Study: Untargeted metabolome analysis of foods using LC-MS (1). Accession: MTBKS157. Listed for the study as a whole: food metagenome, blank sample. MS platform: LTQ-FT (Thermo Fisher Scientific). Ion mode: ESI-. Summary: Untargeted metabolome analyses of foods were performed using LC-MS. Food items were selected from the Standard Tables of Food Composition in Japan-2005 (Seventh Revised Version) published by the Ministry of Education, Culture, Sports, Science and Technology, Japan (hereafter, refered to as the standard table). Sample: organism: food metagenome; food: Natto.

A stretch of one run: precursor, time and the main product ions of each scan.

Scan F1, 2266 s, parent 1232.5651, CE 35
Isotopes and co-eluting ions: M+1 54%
mz=1214.5580, abundance=100.0
mz=1196.4204, abundance=34.0
mz=1213.7939, abundance=20.3
mz=1197.5083, abundance=3.7
mz=1152.4222, abundance=3.6
mz=1178.5050, abundance=2.8
mz=1170.6101, abundance=2.6
mz=1188.6288, abundance=2.4
mz=1215.5112, abundance=2.3

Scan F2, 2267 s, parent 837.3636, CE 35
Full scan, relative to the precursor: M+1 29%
mz=819.5418, abundance=100.0
mz=589.3929, abundance=55.6
mz=793.3861, abundance=53.1
mz=775.4831, abundance=49.6
mz=818.9236, abundance=27.9
mz=736.4393, abundance=22.8
mz=718.2541, abundance=20.0
mz=571.3406, abundance=14.3
mz=757.4421, abundance=11.5
mz=801.4101, abundance=11.1

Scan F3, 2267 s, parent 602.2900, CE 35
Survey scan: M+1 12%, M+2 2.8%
mz=583.4022, abundance=100.0
mz=566.3741, abundance=49.0
mz=584.3475, abundance=44.8
mz=567.4612, abundance=15.8
mz=592.3750, abundance=14.7
mz=593.0043, abundance=12.3
mz=565.5735, abundance=7.9
mz=548.2731, abundance=5.6
mz=549.3583, abundance=5.0
mz=585.3504, abundance=4.0

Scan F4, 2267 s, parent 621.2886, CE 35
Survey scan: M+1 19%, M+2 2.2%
mz=577.3688, abundance=100.0
mz=603.3377, abundance=56.3
mz=520.3251, abundance=50.2
mz=559.3271, abundance=44.6
mz=602.3016, abundance=23.7
mz=391.2352, abundance=10.3
mz=576.7125, abundance=9.5
mz=278.1851, abundance=8.3
mz=229.0822, abundance=5.8
mz=591.4080, abundance=5.4

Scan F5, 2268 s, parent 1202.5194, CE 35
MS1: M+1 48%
mz=1185.6189, abundance=100.0
mz=1184.6055, abundance=85.4
mz=927.4470, abundance=12.8
mz=1167.4226, abundance=12.4
mz=1183.8157, abundance=9.8
mz=1166.5092, abundance=9.4
mz=798.3895, abundance=8.0
mz=1158.4965, abundance=3.4
mz=1157.6211, abundance=3.3
mz=555.3889, abundance=3.2

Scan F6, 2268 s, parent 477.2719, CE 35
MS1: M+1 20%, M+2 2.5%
mz=258.1818, abundance=100.0
mz=214.0993, abundance=23.9
mz=371.3038, abundance=12.6
mz=362.3121, abundance=9.2
mz=251.2168, abundance=7.9
mz=388.0954, abundance=7.2
mz=282.1463, abundance=6.3
mz=433.2984, abundance=5.8
mz=361.1586, abundance=3.6
mz=156.9256, abundance=2.8

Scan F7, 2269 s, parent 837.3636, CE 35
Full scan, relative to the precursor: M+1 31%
mz=819.3839, abundance=100.0
mz=793.4792, abundance=50.0
mz=589.3160, abundance=49.5
mz=775.4301, abundance=42.6
mz=718.3221, abundance=22.4
mz=736.4078, abundance=18.3
mz=571.3252, abundance=12.8
mz=757.4440, abundance=12.8
mz=818.7112, abundance=12.8
mz=801.3494, abundance=9.7

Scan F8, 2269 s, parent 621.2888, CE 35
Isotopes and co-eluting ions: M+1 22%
mz=577.2510, abundance=100.0
mz=603.3129, abundance=45.7
mz=520.2776, abundance=35.4
mz=559.3256, abundance=33.6
mz=602.4054, abundance=26.4
mz=278.2622, abundance=9.4
mz=391.3202, abundance=8.8
mz=590.2692, abundance=4.8
mz=558.6105, abundance=4.2
mz=229.2048, abundance=3.8

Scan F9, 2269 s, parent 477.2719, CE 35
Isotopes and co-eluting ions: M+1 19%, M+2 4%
mz=258.0697, abundance=100.0
mz=214.1641, abundance=16.8
mz=371.3058, abundance=12.2
mz=282.2417, abundance=6.8
mz=388.1826, abundance=5.8
mz=362.2806, abundance=5.6
mz=251.1802, abundance=5.2
mz=361.3258, abundance=3.6
mz=190.1362, abundance=3.2
mz=447.1967, abundance=2.8

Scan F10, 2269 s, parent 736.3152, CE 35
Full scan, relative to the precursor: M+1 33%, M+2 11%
mz=718.3611, abundance=100.0
mz=607.3478, abundance=58.4
mz=589.3193, abundance=34.5
mz=520.3987, abundance=6.1
mz=559.3939, abundance=5.3
mz=571.3116, abundance=4.5
mz=688.3799, abundance=3.8
mz=700.3251, abundance=3.6
mz=692.5419, abundance=2.4
mz=682.4620, abundance=2.4

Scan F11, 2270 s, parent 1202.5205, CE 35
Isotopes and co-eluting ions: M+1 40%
mz=1185.5388, abundance=100.0
mz=1184.4551, abundance=78.4
mz=1167.4036, abundance=27.0
mz=1183.4990, abundance=11.9
mz=1166.4038, abundance=11.5
mz=927.4855, abundance=9.7
mz=1157.7523, abundance=9.0
mz=798.3306, abundance=8.2
mz=1171.9552, abundance=5.8
mz=788.9813, abundance=3.6

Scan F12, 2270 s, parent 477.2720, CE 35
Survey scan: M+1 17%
mz=258.0654, abundance=100.0
mz=214.1049, abundance=24.0
mz=371.3554, abundance=11.9
mz=388.2094, abundance=8.3
mz=251.1940, abundance=6.8
mz=282.2022, abundance=5.3
mz=362.3777, abundance=4.5
mz=190.0845, abundance=4.1
mz=433.3500, abundance=3.7
mz=167.0331, abundance=2.4
